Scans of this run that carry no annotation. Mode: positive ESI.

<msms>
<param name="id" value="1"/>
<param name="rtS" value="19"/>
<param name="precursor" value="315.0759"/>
<peaks>
<ion mz="315.075" intensity="100"/>
<ion mz="182.040" intensity="19"/>
<ion mz="257.070" intensity="18"/>
<ion mz="190.961" intensity="10"/>
<ion mz="239.060" intensity="6"/>
<ion mz="154.009" intensity="5"/>
<ion mz="172.949" intensity="3"/>
<ion mz="160.060" intensity="3"/>
<ion mz="136.929" intensity="3"/>
<ion mz="258.076" intensity="3"/>
<ion mz="183.046" intensity="2"/>
<ion mz="208.976" intensity="2"/>
<ion mz="231.049" intensity="2"/>
<ion mz="244.968" intensity="2"/>
</peaks>
</msms>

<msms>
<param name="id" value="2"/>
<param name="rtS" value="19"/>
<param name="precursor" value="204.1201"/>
<peaks>
<ion mz="85.029" intensity="100"/>
<ion mz="144.100" intensity="49"/>
<ion mz="202.179" intensity="11"/>
<ion mz="145.101" intensity="9"/>
<ion mz="104.060" intensity="6"/>
<ion mz="138.990" intensity="5"/>
<ion mz="102.091" intensity="5"/>
<ion mz="129.077" intensity="5"/>
<ion mz="149.028" intensity="4"/>
<ion mz="173.028" intensity="4"/>
<ion mz="86.026" intensity="4"/>
<ion mz="100.075" intensity="4"/>
<ion mz="95.011" intensity="4"/>
<ion mz="139.046" intensity="4"/>
</peaks>
</msms>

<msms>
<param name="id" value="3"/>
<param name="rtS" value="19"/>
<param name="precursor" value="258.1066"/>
<peaks>
<ion mz="124.999" intensity="100"/>
<ion mz="184.071" intensity="47"/>
<ion mz="104.107" intensity="26"/>
<ion mz="98.984" intensity="22"/>
<ion mz="258.106" intensity="17"/>
<ion mz="183.018" intensity="13"/>
<ion mz="86.095" intensity="11"/>
<ion mz="126.070" intensity="10"/>
<ion mz="152.005" intensity="8"/>
<ion mz="99.056" intensity="8"/>
<ion mz="228.982" intensity="7"/>
<ion mz="100.989" intensity="7"/>
<ion mz="119.087" intensity="7"/>
<ion mz="126.030" intensity="7"/>
</peaks>
</msms>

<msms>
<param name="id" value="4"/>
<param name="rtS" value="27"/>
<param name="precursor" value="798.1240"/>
<peaks>
<ion mz="160.075" intensity="100"/>
<ion mz="622.029" intensity="19"/>
<ion mz="161.078" intensity="13"/>
<ion mz="177.101" intensity="10"/>
</peaks>
</msms>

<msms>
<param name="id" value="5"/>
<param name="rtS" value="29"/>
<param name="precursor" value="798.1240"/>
<peaks>
<ion mz="160.075" intensity="100"/>
<ion mz="622.028" intensity="15"/>
<ion mz="161.079" intensity="11"/>
<ion mz="177.100" intensity="8"/>
<ion mz="623.032" intensity="3"/>
</peaks>
</msms>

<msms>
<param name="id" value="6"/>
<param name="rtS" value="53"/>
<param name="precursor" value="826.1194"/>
<peaks>
<ion mz="622.029" intensity="100"/>
<ion mz="188.069" intensity="32"/>
<ion mz="623.032" intensity="12"/>
<ion mz="205.095" intensity="8"/>
<ion mz="189.072" intensity="3"/>
<ion mz="146.059" intensity="2"/>
</peaks>
</msms>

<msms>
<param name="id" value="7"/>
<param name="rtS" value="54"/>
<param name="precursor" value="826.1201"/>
<peaks>
<ion mz="622.028" intensity="100"/>
<ion mz="188.070" intensity="33"/>
<ion mz="623.031" intensity="14"/>
<ion mz="205.096" intensity="9"/>
<ion mz="189.072" intensity="4"/>
<ion mz="146.059" intensity="2"/>
<ion mz="540.005" intensity="2"/>
</peaks>
</msms>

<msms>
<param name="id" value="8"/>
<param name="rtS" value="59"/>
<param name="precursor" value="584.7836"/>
<peaks>
<ion mz="270.145" intensity="100"/>
<ion mz="173.089" intensity="43"/>
<ion mz="116.072" intensity="36"/>
<ion mz="384.184" intensity="26"/>
<ion mz="558.012" intensity="24"/>
<ion mz="313.149" intensity="22"/>
<ion mz="295.136" intensity="18"/>
<ion mz="271.145" intensity="16"/>
<ion mz="326.180" intensity="16"/>
<ion mz="129.100" intensity="15"/>
<ion mz="199.103" intensity="14"/>
<ion mz="473.226" intensity="14"/>
<ion mz="171.116" intensity="11"/>
<ion mz="344.189" intensity="11"/>
</peaks>
</msms>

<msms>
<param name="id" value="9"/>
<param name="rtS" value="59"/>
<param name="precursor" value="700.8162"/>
<peaks>
<ion mz="186.074" intensity="100"/>
<ion mz="290.082" intensity="97"/>
<ion mz="644.007" intensity="82"/>
<ion mz="308.096" intensity="78"/>
<ion mz="126.054" intensity="76"/>
<ion mz="167.033" intensity="72"/>
<ion mz="364.707" intensity="65"/>
<ion mz="272.074" intensity="49"/>
<ion mz="204.088" intensity="47"/>
<ion mz="197.038" intensity="46"/>
<ion mz="215.055" intensity="42"/>
<ion mz="252.131" intensity="41"/>
<ion mz="365.718" intensity="39"/>
<ion mz="312.188" intensity="34"/>
</peaks>
</msms>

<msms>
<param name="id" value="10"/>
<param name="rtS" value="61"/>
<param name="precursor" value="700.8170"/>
<peaks>
<ion mz="290.087" intensity="100"/>
<ion mz="644.009" intensity="41"/>
<ion mz="126.054" intensity="39"/>
<ion mz="186.076" intensity="34"/>
<ion mz="197.045" intensity="32"/>
<ion mz="308.668" intensity="30"/>
<ion mz="167.033" intensity="24"/>
<ion mz="364.714" intensity="23"/>
<ion mz="138.052" intensity="22"/>
<ion mz="168.065" intensity="22"/>
<ion mz="466.744" intensity="21"/>
<ion mz="466.245" intensity="21"/>
<ion mz="272.085" intensity="18"/>
<ion mz="139.061" intensity="18"/>
</peaks>
</msms>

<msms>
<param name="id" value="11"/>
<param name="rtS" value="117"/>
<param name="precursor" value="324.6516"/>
<peaks>
<ion mz="110.071" intensity="100"/>
<ion mz="301.128" intensity="48"/>
<ion mz="253.094" intensity="47"/>
<ion mz="136.078" intensity="41"/>
<ion mz="228.110" intensity="38"/>
<ion mz="284.100" intensity="23"/>
<ion mz="273.136" intensity="21"/>
<ion mz="299.115" intensity="20"/>
<ion mz="181.109" intensity="20"/>
<ion mz="166.059" intensity="14"/>
<ion mz="235.081" intensity="14"/>
<ion mz="134.072" intensity="13"/>
<ion mz="138.068" intensity="12"/>
<ion mz="302.134" intensity="11"/>
</peaks>
</msms>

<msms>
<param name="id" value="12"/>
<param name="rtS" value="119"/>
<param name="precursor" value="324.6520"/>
<peaks>
<ion mz="110.071" intensity="100"/>
<ion mz="228.111" intensity="37"/>
<ion mz="136.076" intensity="25"/>
<ion mz="253.092" intensity="23"/>
<ion mz="301.129" intensity="23"/>
<ion mz="284.102" intensity="18"/>
<ion mz="299.112" intensity="17"/>
<ion mz="273.135" intensity="14"/>
<ion mz="166.061" intensity="10"/>
<ion mz="111.073" intensity="9"/>
<ion mz="181.106" intensity="8"/>
<ion mz="229.117" intensity="7"/>
<ion mz="93.045" intensity="5"/>
<ion mz="271.103" intensity="5"/>
</peaks>
</msms>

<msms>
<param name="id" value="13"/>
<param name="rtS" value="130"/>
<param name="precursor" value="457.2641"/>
<peaks>
<ion mz="243.107" intensity="100"/>
<ion mz="215.112" intensity="75"/>
<ion mz="171.147" intensity="75"/>
<ion mz="226.082" intensity="69"/>
<ion mz="199.144" intensity="53"/>
<ion mz="374.211" intensity="52"/>
<ion mz="209.052" intensity="51"/>
<ion mz="132.078" intensity="49"/>
<ion mz="175.118" intensity="47"/>
<ion mz="279.144" intensity="39"/>
<ion mz="303.177" intensity="31"/>
<ion mz="184.069" intensity="30"/>
<ion mz="286.151" intensity="29"/>
<ion mz="158.094" intensity="26"/>
</peaks>
</msms>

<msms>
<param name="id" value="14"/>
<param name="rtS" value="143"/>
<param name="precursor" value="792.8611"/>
<peaks>
<ion mz="204.086" intensity="100"/>
<ion mz="290.085" intensity="100"/>
<ion mz="186.074" intensity="84"/>
<ion mz="558.290" intensity="83"/>
<ion mz="138.054" intensity="40"/>
<ion mz="558.790" intensity="39"/>
<ion mz="291.090" intensity="36"/>
<ion mz="615.331" intensity="33"/>
<ion mz="308.100" intensity="30"/>
<ion mz="272.076" intensity="30"/>
<ion mz="144.068" intensity="29"/>
<ion mz="197.042" intensity="28"/>
<ion mz="126.054" intensity="26"/>
<ion mz="154.047" intensity="26"/>
</peaks>
</msms>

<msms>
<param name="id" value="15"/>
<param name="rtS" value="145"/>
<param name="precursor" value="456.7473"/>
<peaks>
<ion mz="157.095" intensity="100"/>
<ion mz="185.091" intensity="26"/>
<ion mz="417.221" intensity="21"/>
<ion mz="329.153" intensity="17"/>
<ion mz="158.091" intensity="15"/>
<ion mz="312.132" intensity="13"/>
<ion mz="175.117" intensity="12"/>
<ion mz="252.129" intensity="12"/>
<ion mz="383.168" intensity="12"/>
<ion mz="308.161" intensity="11"/>
<ion mz="270.143" intensity="11"/>
<ion mz="199.106" intensity="11"/>
<ion mz="171.110" intensity="10"/>
<ion mz="173.092" intensity="10"/>
</peaks>
</msms>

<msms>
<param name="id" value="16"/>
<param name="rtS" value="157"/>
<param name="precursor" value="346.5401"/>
<peaks>
<ion mz="120.081" intensity="100"/>
<ion mz="129.103" intensity="41"/>
<ion mz="110.072" intensity="38"/>
<ion mz="186.126" intensity="34"/>
<ion mz="249.094" intensity="32"/>
<ion mz="231.149" intensity="26"/>
<ion mz="221.126" intensity="23"/>
<ion mz="221.101" intensity="21"/>
<ion mz="267.108" intensity="19"/>
<ion mz="103.054" intensity="18"/>
<ion mz="203.103" intensity="17"/>
<ion mz="223.155" intensity="17"/>
<ion mz="130.089" intensity="16"/>
<ion mz="185.125" intensity="16"/>
</peaks>
</msms>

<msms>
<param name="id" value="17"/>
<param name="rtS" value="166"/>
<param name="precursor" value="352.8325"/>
<peaks>
<ion mz="110.071" intensity="100"/>
<ion mz="136.073" intensity="13"/>
<ion mz="253.088" intensity="13"/>
<ion mz="294.163" intensity="12"/>
<ion mz="112.089" intensity="11"/>
<ion mz="235.115" intensity="10"/>
<ion mz="224.107" intensity="9"/>
<ion mz="225.097" intensity="9"/>
<ion mz="236.062" intensity="8"/>
<ion mz="213.133" intensity="8"/>
<ion mz="201.122" intensity="8"/>
<ion mz="165.077" intensity="8"/>
<ion mz="190.058" intensity="7"/>
<ion mz="277.144" intensity="6"/>
</peaks>
</msms>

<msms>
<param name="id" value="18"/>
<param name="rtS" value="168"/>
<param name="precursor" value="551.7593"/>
<peaks>
<ion mz="262.151" intensity="100"/>
<ion mz="215.137" intensity="30"/>
<ion mz="233.092" intensity="26"/>
<ion mz="244.144" intensity="20"/>
<ion mz="261.086" intensity="19"/>
<ion mz="169.096" intensity="15"/>
<ion mz="243.135" intensity="15"/>
<ion mz="227.115" intensity="13"/>
<ion mz="188.072" intensity="13"/>
<ion mz="245.123" intensity="13"/>
<ion mz="112.088" intensity="12"/>
<ion mz="226.119" intensity="12"/>
<ion mz="245.150" intensity="11"/>
<ion mz="104.053" intensity="11"/>
</peaks>
</msms>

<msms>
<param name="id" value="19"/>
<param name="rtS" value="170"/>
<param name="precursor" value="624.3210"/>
<peaks>
<ion mz="622.028" intensity="100"/>
<ion mz="540.006" intensity="13"/>
<ion mz="477.989" intensity="5"/>
<ion mz="558.016" intensity="4"/>
<ion mz="393.970" intensity="3"/>
<ion mz="475.992" intensity="3"/>
<ion mz="455.986" intensity="3"/>
<ion mz="541.009" intensity="2"/>
<ion mz="415.971" intensity="2"/>
</peaks>
</msms>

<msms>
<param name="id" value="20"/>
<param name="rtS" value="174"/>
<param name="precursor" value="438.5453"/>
<peaks>
<ion mz="110.071" intensity="100"/>
<ion mz="143.117" intensity="33"/>
<ion mz="253.092" intensity="19"/>
<ion mz="277.140" intensity="18"/>
<ion mz="334.171" intensity="14"/>
<ion mz="294.166" intensity="13"/>
<ion mz="435.201" intensity="11"/>
<ion mz="136.075" intensity="11"/>
<ion mz="201.122" intensity="8"/>
<ion mz="367.220" intensity="8"/>
<ion mz="181.106" intensity="8"/>
<ion mz="86.096" intensity="7"/>
<ion mz="322.113" intensity="6"/>
<ion mz="395.218" intensity="6"/>
</peaks>
</msms>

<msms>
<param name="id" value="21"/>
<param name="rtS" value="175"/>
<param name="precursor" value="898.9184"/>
<peaks>
<ion mz="898.917" intensity="100"/>
<ion mz="661.327" intensity="11"/>
<ion mz="217.081" intensity="11"/>
<ion mz="445.250" intensity="11"/>
<ion mz="790.880" intensity="6"/>
<ion mz="300.118" intensity="6"/>
<ion mz="318.129" intensity="6"/>
<ion mz="618.324" intensity="5"/>
<ion mz="129.102" intensity="5"/>
<ion mz="346.122" intensity="5"/>
<ion mz="244.127" intensity="5"/>
<ion mz="791.383" intensity="5"/>
<ion mz="675.833" intensity="5"/>
<ion mz="774.411" intensity="5"/>
</peaks>
</msms>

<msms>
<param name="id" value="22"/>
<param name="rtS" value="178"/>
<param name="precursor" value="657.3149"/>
<peaks>
<ion mz="657.315" intensity="100"/>
<ion mz="171.112" intensity="30"/>
<ion mz="110.072" intensity="29"/>
<ion mz="143.118" intensity="29"/>
<ion mz="520.255" intensity="23"/>
<ion mz="520.751" intensity="19"/>
<ion mz="563.249" intensity="16"/>
<ion mz="405.682" intensity="15"/>
<ion mz="591.766" intensity="15"/>
<ion mz="648.308" intensity="14"/>
<ion mz="534.751" intensity="13"/>
<ion mz="498.206" intensity="13"/>
<ion mz="648.801" intensity="13"/>
<ion mz="600.767" intensity="12"/>
</peaks>
</msms>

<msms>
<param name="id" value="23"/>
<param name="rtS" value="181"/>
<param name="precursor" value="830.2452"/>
<peaks>
<ion mz="790.267" intensity="100"/>
<ion mz="790.767" intensity="67"/>
<ion mz="791.271" intensity="26"/>
<ion mz="793.274" intensity="20"/>
<ion mz="187.071" intensity="19"/>
<ion mz="793.774" intensity="18"/>
<ion mz="745.740" intensity="14"/>
<ion mz="718.327" intensity="14"/>
<ion mz="782.280" intensity="13"/>
<ion mz="205.082" intensity="12"/>
<ion mz="791.769" intensity="12"/>
<ion mz="417.126" intensity="11"/>
<ion mz="159.074" intensity="11"/>
<ion mz="719.332" intensity="10"/>
</peaks>
</msms>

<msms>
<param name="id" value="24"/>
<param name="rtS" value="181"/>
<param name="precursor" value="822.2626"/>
<peaks>
<ion mz="205.080" intensity="100"/>
<ion mz="718.324" intensity="76"/>
<ion mz="187.070" intensity="46"/>
<ion mz="417.123" intensity="43"/>
<ion mz="782.282" intensity="36"/>
<ion mz="782.781" intensity="32"/>
<ion mz="740.309" intensity="30"/>
<ion mz="719.333" intensity="23"/>
<ion mz="629.273" intensity="22"/>
<ion mz="159.075" intensity="22"/>
<ion mz="401.167" intensity="20"/>
<ion mz="302.097" intensity="19"/>
<ion mz="783.284" intensity="18"/>
<ion mz="383.156" intensity="18"/>
</peaks>
</msms>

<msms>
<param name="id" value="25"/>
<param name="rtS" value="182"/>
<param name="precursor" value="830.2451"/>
<peaks>
<ion mz="790.265" intensity="100"/>
<ion mz="790.763" intensity="60"/>
<ion mz="793.279" intensity="48"/>
<ion mz="791.268" intensity="40"/>
<ion mz="718.325" intensity="31"/>
<ion mz="205.081" intensity="29"/>
<ion mz="745.752" intensity="19"/>
<ion mz="187.070" intensity="17"/>
<ion mz="782.278" intensity="17"/>
<ion mz="159.074" intensity="16"/>
<ion mz="754.739" intensity="16"/>
<ion mz="302.098" intensity="16"/>
<ion mz="824.256" intensity="15"/>
<ion mz="793.770" intensity="15"/>
</peaks>
</msms>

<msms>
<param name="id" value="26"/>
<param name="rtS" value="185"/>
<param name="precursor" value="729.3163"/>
<peaks>
<ion mz="233.095" intensity="100"/>
<ion mz="261.088" intensity="61"/>
<ion mz="244.165" intensity="52"/>
<ion mz="226.118" intensity="50"/>
<ion mz="188.074" intensity="47"/>
<ion mz="104.053" intensity="29"/>
<ion mz="418.230" intensity="24"/>
<ion mz="505.157" intensity="23"/>
<ion mz="331.200" intensity="22"/>
<ion mz="234.100" intensity="21"/>
<ion mz="136.076" intensity="19"/>
<ion mz="245.077" intensity="18"/>
<ion mz="356.107" intensity="17"/>
<ion mz="374.119" intensity="17"/>
</peaks>
</msms>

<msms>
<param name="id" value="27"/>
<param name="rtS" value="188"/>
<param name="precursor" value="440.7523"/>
<peaks>
<ion mz="409.193" intensity="100"/>
<ion mz="272.133" intensity="85"/>
<ion mz="191.102" intensity="30"/>
<ion mz="381.197" intensity="30"/>
<ion mz="410.194" intensity="28"/>
<ion mz="110.070" intensity="20"/>
<ion mz="255.109" intensity="19"/>
<ion mz="392.169" intensity="14"/>
<ion mz="205.098" intensity="14"/>
<ion mz="273.136" intensity="14"/>
<ion mz="143.117" intensity="11"/>
<ion mz="364.175" intensity="10"/>
<ion mz="339.686" intensity="9"/>
<ion mz="183.122" intensity="9"/>
</peaks>
</msms>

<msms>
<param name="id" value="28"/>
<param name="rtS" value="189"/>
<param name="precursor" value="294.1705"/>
<peaks>
<ion mz="272.134" intensity="100"/>
<ion mz="110.071" intensity="54"/>
<ion mz="183.122" intensity="25"/>
<ion mz="200.150" intensity="25"/>
<ion mz="255.107" intensity="22"/>
<ion mz="225.096" intensity="22"/>
<ion mz="213.085" intensity="21"/>
<ion mz="112.087" intensity="18"/>
<ion mz="227.112" intensity="18"/>
<ion mz="195.075" intensity="15"/>
<ion mz="191.101" intensity="14"/>
<ion mz="157.108" intensity="11"/>
<ion mz="273.136" intensity="11"/>
<ion mz="184.126" intensity="6"/>
</peaks>
</msms>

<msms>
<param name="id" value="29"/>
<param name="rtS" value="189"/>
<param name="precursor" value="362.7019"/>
<peaks>
<ion mz="253.092" intensity="100"/>
<ion mz="235.081" intensity="25"/>
<ion mz="225.097" intensity="24"/>
<ion mz="110.071" intensity="20"/>
<ion mz="236.066" intensity="18"/>
<ion mz="166.061" intensity="16"/>
<ion mz="254.094" intensity="10"/>
<ion mz="136.090" intensity="10"/>
<ion mz="209.142" intensity="10"/>
<ion mz="184.106" intensity="10"/>
<ion mz="193.071" intensity="9"/>
<ion mz="208.071" intensity="9"/>
<ion mz="164.081" intensity="8"/>
<ion mz="165.075" intensity="8"/>
</peaks>
</msms>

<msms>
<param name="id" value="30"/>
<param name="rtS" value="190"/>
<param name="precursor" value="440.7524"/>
<peaks>
<ion mz="409.193" intensity="100"/>
<ion mz="272.135" intensity="67"/>
<ion mz="381.199" intensity="30"/>
<ion mz="191.102" intensity="22"/>
<ion mz="410.194" intensity="16"/>
<ion mz="392.170" intensity="15"/>
<ion mz="110.071" intensity="14"/>
<ion mz="255.106" intensity="13"/>
<ion mz="205.100" intensity="12"/>
<ion mz="273.139" intensity="11"/>
<ion mz="364.170" intensity="9"/>
<ion mz="143.116" intensity="8"/>
<ion mz="86.099" intensity="8"/>
<ion mz="209.139" intensity="8"/>
</peaks>
</msms>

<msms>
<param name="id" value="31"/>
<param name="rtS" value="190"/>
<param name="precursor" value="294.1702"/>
<peaks>
<ion mz="272.134" intensity="100"/>
<ion mz="110.072" intensity="55"/>
<ion mz="200.149" intensity="27"/>
<ion mz="213.085" intensity="21"/>
<ion mz="255.109" intensity="20"/>
<ion mz="183.122" intensity="20"/>
<ion mz="273.136" intensity="18"/>
<ion mz="227.112" intensity="18"/>
<ion mz="112.086" intensity="15"/>
<ion mz="191.104" intensity="14"/>
<ion mz="195.075" intensity="12"/>
<ion mz="225.098" intensity="10"/>
<ion mz="157.108" intensity="8"/>
<ion mz="190.062" intensity="6"/>
</peaks>
</msms>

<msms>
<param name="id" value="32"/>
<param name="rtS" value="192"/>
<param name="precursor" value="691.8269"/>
<peaks>
<ion mz="219.132" intensity="100"/>
<ion mz="189.085" intensity="87"/>
<ion mz="217.082" intensity="69"/>
<ion mz="120.081" intensity="52"/>
<ion mz="346.128" intensity="26"/>
<ion mz="173.128" intensity="24"/>
<ion mz="230.148" intensity="22"/>
<ion mz="132.103" intensity="19"/>
<ion mz="509.220" intensity="19"/>
<ion mz="473.710" intensity="18"/>
<ion mz="129.101" intensity="17"/>
<ion mz="207.111" intensity="15"/>
<ion mz="244.093" intensity="15"/>
<ion mz="191.118" intensity="15"/>
</peaks>
</msms>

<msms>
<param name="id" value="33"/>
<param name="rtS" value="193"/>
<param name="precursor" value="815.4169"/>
<peaks>
<ion mz="260.106" intensity="100"/>
<ion mz="388.163" intensity="95"/>
<ion mz="615.345" intensity="87"/>
<ion mz="149.073" intensity="42"/>
<ion mz="743.406" intensity="31"/>
<ion mz="616.350" intensity="28"/>
<ion mz="104.053" intensity="28"/>
<ion mz="487.230" intensity="24"/>
<ion mz="815.417" intensity="23"/>
<ion mz="257.124" intensity="20"/>
<ion mz="200.136" intensity="20"/>
<ion mz="243.080" intensity="20"/>
<ion mz="389.164" intensity="18"/>
<ion mz="616.277" intensity="17"/>
</peaks>
</msms>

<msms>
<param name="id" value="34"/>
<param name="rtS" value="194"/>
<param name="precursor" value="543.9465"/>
<peaks>
<ion mz="388.164" intensity="100"/>
<ion mz="260.106" intensity="98"/>
<ion mz="227.102" intensity="87"/>
<ion mz="175.119" intensity="61"/>
<ion mz="518.293" intensity="58"/>
<ion mz="200.138" intensity="57"/>
<ion mz="389.251" intensity="51"/>
<ion mz="199.104" intensity="50"/>
<ion mz="149.074" intensity="49"/>
<ion mz="228.137" intensity="48"/>
<ion mz="357.179" intensity="46"/>
<ion mz="104.056" intensity="44"/>
<ion mz="328.155" intensity="40"/>
<ion mz="240.096" intensity="39"/>
</peaks>
</msms>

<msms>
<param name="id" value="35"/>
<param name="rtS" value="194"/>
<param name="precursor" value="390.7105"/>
<peaks>
<ion mz="110.072" intensity="100"/>
<ion mz="272.171" intensity="62"/>
<ion mz="175.118" intensity="59"/>
<ion mz="362.183" intensity="36"/>
<ion mz="255.142" intensity="36"/>
<ion mz="197.128" intensity="22"/>
<ion mz="158.090" intensity="21"/>
<ion mz="212.116" intensity="20"/>
<ion mz="273.174" intensity="16"/>
<ion mz="285.128" intensity="16"/>
<ion mz="120.079" intensity="13"/>
<ion mz="257.140" intensity="13"/>
<ion mz="115.086" intensity="11"/>
<ion mz="111.078" intensity="11"/>
</peaks>
</msms>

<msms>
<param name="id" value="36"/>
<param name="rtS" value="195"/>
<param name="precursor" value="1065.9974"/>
<peaks>
<ion mz="920.396" intensity="100"/>
<ion mz="1065.998" intensity="69"/>
<ion mz="908.913" intensity="44"/>
<ion mz="921.399" intensity="42"/>
<ion mz="909.417" intensity="39"/>
<ion mz="355.160" intensity="33"/>
<ion mz="909.917" intensity="17"/>
<ion mz="314.170" intensity="15"/>
<ion mz="215.102" intensity="15"/>
<ion mz="468.244" intensity="14"/>
<ion mz="492.240" intensity="13"/>
<ion mz="240.133" intensity="13"/>
<ion mz="1019.466" intensity="12"/>
<ion mz="922.397" intensity="12"/>
</peaks>
</msms>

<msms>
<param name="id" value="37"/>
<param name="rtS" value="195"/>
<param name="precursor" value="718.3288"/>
<peaks>
<ion mz="215.101" intensity="100"/>
<ion mz="460.702" intensity="67"/>
<ion mz="276.164" intensity="62"/>
<ion mz="613.607" intensity="51"/>
<ion mz="492.237" intensity="46"/>
<ion mz="708.315" intensity="45"/>
<ion mz="187.109" intensity="41"/>
<ion mz="141.102" intensity="37"/>
<ion mz="355.161" intensity="31"/>
<ion mz="175.117" intensity="30"/>
<ion mz="613.938" intensity="29"/>
<ion mz="169.096" intensity="29"/>
<ion mz="692.291" intensity="28"/>
<ion mz="709.311" intensity="27"/>
</peaks>
</msms>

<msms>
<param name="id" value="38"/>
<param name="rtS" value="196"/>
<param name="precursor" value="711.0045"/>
<peaks>
<ion mz="355.161" intensity="100"/>
<ion mz="215.103" intensity="70"/>
<ion mz="460.704" intensity="65"/>
<ion mz="708.321" intensity="58"/>
<ion mz="492.240" intensity="49"/>
<ion mz="169.098" intensity="48"/>
<ion mz="276.167" intensity="32"/>
<ion mz="461.200" intensity="30"/>
<ion mz="240.136" intensity="25"/>
<ion mz="213.089" intensity="22"/>
<ion mz="187.109" intensity="21"/>
<ion mz="314.171" intensity="21"/>
<ion mz="175.121" intensity="20"/>
<ion mz="185.091" intensity="20"/>
</peaks>
</msms>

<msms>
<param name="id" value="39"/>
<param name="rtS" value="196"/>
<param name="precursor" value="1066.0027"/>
<peaks>
<ion mz="920.397" intensity="100"/>
<ion mz="1066.004" intensity="65"/>
<ion mz="908.917" intensity="47"/>
<ion mz="921.402" intensity="35"/>
<ion mz="909.419" intensity="31"/>
<ion mz="355.165" intensity="31"/>
<ion mz="909.927" intensity="24"/>
<ion mz="215.104" intensity="23"/>
<ion mz="169.098" intensity="15"/>
<ion mz="670.304" intensity="15"/>
<ion mz="922.408" intensity="14"/>
<ion mz="708.324" intensity="14"/>
<ion mz="468.254" intensity="12"/>
<ion mz="454.231" intensity="12"/>
</peaks>
</msms>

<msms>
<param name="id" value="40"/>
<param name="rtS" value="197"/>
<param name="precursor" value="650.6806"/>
<peaks>
<ion mz="182.081" intensity="100"/>
<ion mz="553.304" intensity="100"/>
<ion mz="239.104" intensity="63"/>
<ion mz="553.807" intensity="61"/>
<ion mz="136.076" intensity="58"/>
<ion mz="165.054" intensity="28"/>
<ion mz="193.097" intensity="23"/>
<ion mz="554.316" intensity="18"/>
<ion mz="202.081" intensity="16"/>
<ion mz="259.102" intensity="15"/>
<ion mz="408.740" intensity="15"/>
<ion mz="129.103" intensity="15"/>
<ion mz="601.832" intensity="15"/>
<ion mz="296.124" intensity="15"/>
</peaks>
</msms>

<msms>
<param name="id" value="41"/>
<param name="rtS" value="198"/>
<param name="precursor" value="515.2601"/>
<peaks>
<ion mz="251.122" intensity="100"/>
<ion mz="120.082" intensity="84"/>
<ion mz="446.262" intensity="80"/>
<ion mz="206.100" intensity="68"/>
<ion mz="248.160" intensity="32"/>
<ion mz="104.053" intensity="24"/>
<ion mz="181.096" intensity="21"/>
<ion mz="349.210" intensity="19"/>
<ion mz="171.112" intensity="18"/>
<ion mz="288.136" intensity="15"/>
<ion mz="158.097" intensity="15"/>
<ion mz="219.115" intensity="15"/>
<ion mz="129.103" intensity="14"/>
<ion mz="279.116" intensity="13"/>
</peaks>
</msms>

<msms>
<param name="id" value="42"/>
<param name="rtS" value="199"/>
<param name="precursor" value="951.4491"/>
<peaks>
<ion mz="951.445" intensity="100"/>
<ion mz="334.141" intensity="56"/>
<ion mz="505.231" intensity="45"/>
<ion mz="120.081" intensity="31"/>
<ion mz="418.195" intensity="25"/>
<ion mz="618.310" intensity="22"/>
<ion mz="663.305" intensity="22"/>
<ion mz="532.204" intensity="19"/>
<ion mz="385.140" intensity="15"/>
<ion mz="506.232" intensity="14"/>
<ion mz="274.105" intensity="14"/>
<ion mz="419.232" intensity="14"/>
<ion mz="187.072" intensity="14"/>
<ion mz="645.293" intensity="13"/>
</peaks>
</msms>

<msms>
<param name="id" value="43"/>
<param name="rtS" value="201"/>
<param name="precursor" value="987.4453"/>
<peaks>
<ion mz="764.294" intensity="100"/>
<ion mz="765.297" intensity="30"/>
<ion mz="355.160" intensity="22"/>
<ion mz="429.160" intensity="19"/>
<ion mz="645.236" intensity="18"/>
<ion mz="627.224" intensity="15"/>
<ion mz="746.285" intensity="13"/>
<ion mz="213.085" intensity="13"/>
<ion mz="863.369" intensity="11"/>
<ion mz="314.133" intensity="10"/>
<ion mz="781.407" intensity="9"/>
<ion mz="314.171" intensity="8"/>
<ion mz="516.192" intensity="8"/>
<ion mz="231.098" intensity="8"/>
</peaks>
</msms>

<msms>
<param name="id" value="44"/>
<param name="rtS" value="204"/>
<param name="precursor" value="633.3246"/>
<peaks>
<ion mz="286.154" intensity="100"/>
<ion mz="415.198" intensity="69"/>
<ion mz="258.158" intensity="63"/>
<ion mz="316.128" intensity="44"/>
<ion mz="159.091" intensity="40"/>
<ion mz="187.087" intensity="39"/>
<ion mz="127.085" intensity="38"/>
<ion mz="215.139" intensity="23"/>
<ion mz="243.133" intensity="22"/>
<ion mz="299.103" intensity="19"/>
<ion mz="130.067" intensity="16"/>
<ion mz="287.152" intensity="16"/>
<ion mz="312.154" intensity="16"/>
<ion mz="225.122" intensity="16"/>
</peaks>
</msms>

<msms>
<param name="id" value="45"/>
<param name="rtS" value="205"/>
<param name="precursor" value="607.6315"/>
<peaks>
<ion mz="237.122" intensity="100"/>
<ion mz="235.116" intensity="28"/>
<ion mz="136.074" intensity="26"/>
<ion mz="110.073" intensity="23"/>
<ion mz="589.330" intensity="17"/>
<ion mz="265.116" intensity="16"/>
<ion mz="207.127" intensity="14"/>
<ion mz="166.063" intensity="13"/>
<ion mz="437.876" intensity="13"/>
<ion mz="497.214" intensity="12"/>
<ion mz="568.248" intensity="11"/>
<ion mz="120.082" intensity="11"/>
<ion mz="238.129" intensity="11"/>
<ion mz="400.160" intensity="10"/>
</peaks>
</msms>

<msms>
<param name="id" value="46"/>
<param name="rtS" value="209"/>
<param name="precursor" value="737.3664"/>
<peaks>
<ion mz="459.243" intensity="100"/>
<ion mz="227.101" intensity="81"/>
<ion mz="388.162" intensity="48"/>
<ion mz="328.149" intensity="43"/>
<ion mz="199.107" intensity="41"/>
<ion mz="460.246" intensity="40"/>
<ion mz="233.149" intensity="38"/>
<ion mz="260.107" intensity="36"/>
<ion mz="441.231" intensity="25"/>
<ion mz="487.232" intensity="22"/>
<ion mz="339.166" intensity="15"/>
<ion mz="243.077" intensity="14"/>
<ion mz="310.139" intensity="14"/>
<ion mz="231.099" intensity="14"/>
</peaks>
</msms>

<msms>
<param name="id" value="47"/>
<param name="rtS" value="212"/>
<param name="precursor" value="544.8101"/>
<peaks>
<ion mz="187.143" intensity="100"/>
<ion mz="215.137" intensity="27"/>
<ion mz="268.165" intensity="17"/>
<ion mz="175.118" intensity="14"/>
<ion mz="183.147" intensity="14"/>
<ion mz="188.146" intensity="11"/>
<ion mz="446.272" intensity="10"/>
<ion mz="353.252" intensity="8"/>
<ion mz="259.139" intensity="8"/>
<ion mz="157.097" intensity="7"/>
<ion mz="142.121" intensity="7"/>
<ion mz="211.143" intensity="6"/>
<ion mz="276.167" intensity="5"/>
<ion mz="355.199" intensity="5"/>
</peaks>
</msms>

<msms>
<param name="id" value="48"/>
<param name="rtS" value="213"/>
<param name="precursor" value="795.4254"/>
<peaks>
<ion mz="795.430" intensity="100"/>
<ion mz="591.308" intensity="84"/>
<ion mz="464.250" intensity="74"/>
<ion mz="492.245" intensity="67"/>
<ion mz="446.239" intensity="65"/>
<ion mz="563.321" intensity="60"/>
<ion mz="474.233" intensity="55"/>
<ion mz="345.176" intensity="51"/>
<ion mz="573.307" intensity="39"/>
<ion mz="361.147" intensity="39"/>
<ion mz="288.154" intensity="38"/>
<ion mz="493.248" intensity="32"/>
<ion mz="433.209" intensity="32"/>
<ion mz="299.170" intensity="31"/>
</peaks>
</msms>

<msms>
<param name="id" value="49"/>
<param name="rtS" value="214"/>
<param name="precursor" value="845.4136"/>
<peaks>
<ion mz="845.414" intensity="100"/>
<ion mz="159.091" intensity="52"/>
<ion mz="286.114" intensity="45"/>
<ion mz="714.320" intensity="34"/>
<ion mz="316.126" intensity="27"/>
<ion mz="430.167" intensity="26"/>
<ion mz="584.212" intensity="26"/>
<ion mz="697.298" intensity="23"/>
<ion mz="556.216" intensity="22"/>
<ion mz="828.394" intensity="22"/>
<ion mz="399.197" intensity="22"/>
<ion mz="530.300" intensity="21"/>
<ion mz="170.059" intensity="18"/>
<ion mz="669.306" intensity="17"/>
</peaks>
</msms>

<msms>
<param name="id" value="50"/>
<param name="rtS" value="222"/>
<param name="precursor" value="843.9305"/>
<peaks>
<ion mz="315.129" intensity="100"/>
<ion mz="186.085" intensity="55"/>
<ion mz="244.090" intensity="47"/>
<ion mz="358.156" intensity="43"/>
<ion mz="599.806" intensity="38"/>
<ion mz="843.932" intensity="37"/>
<ion mz="247.130" intensity="34"/>
<ion mz="627.348" intensity="33"/>
<ion mz="129.102" intensity="33"/>
<ion mz="228.137" intensity="31"/>
<ion mz="656.353" intensity="29"/>
<ion mz="243.135" intensity="29"/>
<ion mz="428.212" intensity="29"/>
<ion mz="823.473" intensity="27"/>
</peaks>
</msms>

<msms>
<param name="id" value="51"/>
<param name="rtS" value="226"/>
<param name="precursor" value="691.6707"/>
<peaks>
<ion mz="561.295" intensity="100"/>
<ion mz="159.091" intensity="80"/>
<ion mz="232.139" intensity="76"/>
<ion mz="460.252" intensity="50"/>
<ion mz="674.380" intensity="39"/>
<ion mz="361.178" intensity="34"/>
<ion mz="157.136" intensity="31"/>
<ion mz="461.255" intensity="27"/>
<ion mz="614.265" intensity="27"/>
<ion mz="302.104" intensity="26"/>
<ion mz="284.124" intensity="21"/>
<ion mz="226.121" intensity="21"/>
<ion mz="215.115" intensity="20"/>
<ion mz="622.022" intensity="19"/>
</peaks>
</msms>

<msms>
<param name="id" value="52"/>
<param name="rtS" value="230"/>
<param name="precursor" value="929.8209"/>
<peaks>
<ion mz="327.211" intensity="100"/>
<ion mz="272.171" intensity="62"/>
<ion mz="371.243" intensity="42"/>
<ion mz="619.844" intensity="37"/>
<ion mz="511.763" intensity="26"/>
<ion mz="774.900" intensity="24"/>
<ion mz="299.220" intensity="24"/>
<ion mz="511.270" intensity="22"/>
<ion mz="718.350" intensity="22"/>
<ion mz="541.342" intensity="19"/>
<ion mz="467.231" intensity="17"/>
<ion mz="775.383" intensity="17"/>
<ion mz="661.338" intensity="17"/>
<ion mz="620.341" intensity="17"/>
</peaks>
</msms>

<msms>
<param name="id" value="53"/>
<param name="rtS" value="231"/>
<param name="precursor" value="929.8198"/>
<peaks>
<ion mz="500.306" intensity="100"/>
<ion mz="813.455" intensity="47"/>
<ion mz="587.338" intensity="25"/>
<ion mz="215.139" intensity="24"/>
<ion mz="381.249" intensity="23"/>
<ion mz="700.369" intensity="23"/>
<ion mz="501.309" intensity="17"/>
<ion mz="682.357" intensity="17"/>
<ion mz="795.448" intensity="17"/>
<ion mz="353.254" intensity="15"/>
<ion mz="433.210" intensity="14"/>
<ion mz="268.164" intensity="14"/>
<ion mz="814.458" intensity="13"/>
<ion mz="468.281" intensity="12"/>
</peaks>
</msms>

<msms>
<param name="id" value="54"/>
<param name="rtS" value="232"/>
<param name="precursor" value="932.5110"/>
<peaks>
<ion mz="500.307" intensity="100"/>
<ion mz="932.512" intensity="72"/>
<ion mz="813.454" intensity="32"/>
<ion mz="501.309" intensity="29"/>
<ion mz="215.138" intensity="27"/>
<ion mz="381.249" intensity="27"/>
<ion mz="268.164" intensity="26"/>
<ion mz="353.254" intensity="24"/>
<ion mz="587.339" intensity="24"/>
<ion mz="700.368" intensity="19"/>
<ion mz="814.458" intensity="17"/>
<ion mz="468.281" intensity="17"/>
<ion mz="433.210" intensity="16"/>
<ion mz="187.142" intensity="16"/>
</peaks>
</msms>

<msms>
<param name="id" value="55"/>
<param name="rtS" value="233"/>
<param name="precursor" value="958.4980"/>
<peaks>
<ion mz="958.498" intensity="100"/>
<ion mz="955.499" intensity="45"/>
<ion mz="827.405" intensity="41"/>
<ion mz="956.007" intensity="36"/>
<ion mz="956.502" intensity="28"/>
<ion mz="300.168" intensity="26"/>
<ion mz="810.378" intensity="24"/>
<ion mz="172.070" intensity="23"/>
<ion mz="659.333" intensity="23"/>
<ion mz="600.274" intensity="21"/>
<ion mz="941.465" intensity="20"/>
<ion mz="286.114" intensity="19"/>
<ion mz="216.092" intensity="17"/>
<ion mz="399.197" intensity="17"/>
</peaks>
</msms>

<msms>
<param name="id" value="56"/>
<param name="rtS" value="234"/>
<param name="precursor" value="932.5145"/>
<peaks>
<ion mz="500.306" intensity="100"/>
<ion mz="932.510" intensity="72"/>
<ion mz="813.456" intensity="46"/>
<ion mz="216.096" intensity="43"/>
<ion mz="381.251" intensity="37"/>
<ion mz="268.163" intensity="35"/>
<ion mz="814.458" intensity="32"/>
<ion mz="587.341" intensity="28"/>
<ion mz="211.141" intensity="26"/>
<ion mz="586.281" intensity="24"/>
<ion mz="682.355" intensity="24"/>
<ion mz="187.142" intensity="23"/>
<ion mz="700.387" intensity="22"/>
<ion mz="501.312" intensity="22"/>
</peaks>
</msms>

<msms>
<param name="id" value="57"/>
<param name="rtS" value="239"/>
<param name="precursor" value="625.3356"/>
<peaks>
<ion mz="622.029" intensity="100"/>
<ion mz="623.031" intensity="33"/>
<ion mz="540.005" intensity="12"/>
<ion mz="477.988" intensity="6"/>
<ion mz="558.015" intensity="4"/>
<ion mz="541.007" intensity="4"/>
<ion mz="475.991" intensity="4"/>
<ion mz="393.969" intensity="3"/>
<ion mz="455.990" intensity="2"/>
</peaks>
</msms>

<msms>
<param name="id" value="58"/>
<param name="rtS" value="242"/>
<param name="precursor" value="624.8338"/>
<peaks>
<ion mz="622.028" intensity="100"/>
<ion mz="623.031" intensity="22"/>
<ion mz="540.005" intensity="14"/>
<ion mz="558.016" intensity="4"/>
<ion mz="477.987" intensity="4"/>
<ion mz="475.994" intensity="3"/>
<ion mz="393.969" intensity="3"/>
<ion mz="413.975" intensity="2"/>
<ion mz="541.010" intensity="2"/>
</peaks>
</msms>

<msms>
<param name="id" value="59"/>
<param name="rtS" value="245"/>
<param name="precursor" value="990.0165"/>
<peaks>
<ion mz="990.018" intensity="100"/>
<ion mz="759.811" intensity="4"/>
<ion mz="872.121" intensity="4"/>
<ion mz="929.782" intensity="4"/>
<ion mz="969.017" intensity="4"/>
<ion mz="396.215" intensity="4"/>
<ion mz="200.132" intensity="4"/>
<ion mz="431.181" intensity="4"/>
<ion mz="175.121" intensity="4"/>
<ion mz="228.091" intensity="4"/>
<ion mz="138.047" intensity="4"/>
<ion mz="204.101" intensity="4"/>
<ion mz="246.102" intensity="3"/>
<ion mz="499.292" intensity="3"/>
</peaks>
</msms>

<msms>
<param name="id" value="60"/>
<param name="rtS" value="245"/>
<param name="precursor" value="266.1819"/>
<peaks>
<ion mz="248.171" intensity="100"/>
<ion mz="220.178" intensity="86"/>
<ion mz="221.180" intensity="28"/>
<ion mz="177.089" intensity="16"/>
<ion mz="266.182" intensity="14"/>
<ion mz="249.172" intensity="12"/>
<ion mz="163.109" intensity="11"/>
<ion mz="150.101" intensity="8"/>
<ion mz="178.090" intensity="7"/>
<ion mz="149.089" intensity="7"/>
<ion mz="148.083" intensity="6"/>
<ion mz="82.028" intensity="5"/>
<ion mz="175.104" intensity="5"/>
<ion mz="242.044" intensity="5"/>
</peaks>
</msms>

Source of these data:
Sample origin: Mus musculus
Instrument: impact
Extract: methanol-water (1:1)
Method: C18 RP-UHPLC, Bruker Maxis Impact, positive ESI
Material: caecum tissue
Health: colorectal cancer
Title: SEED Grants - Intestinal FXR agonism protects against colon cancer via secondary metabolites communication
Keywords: SEED Grants, Mouse, GNPS, Metabolomics
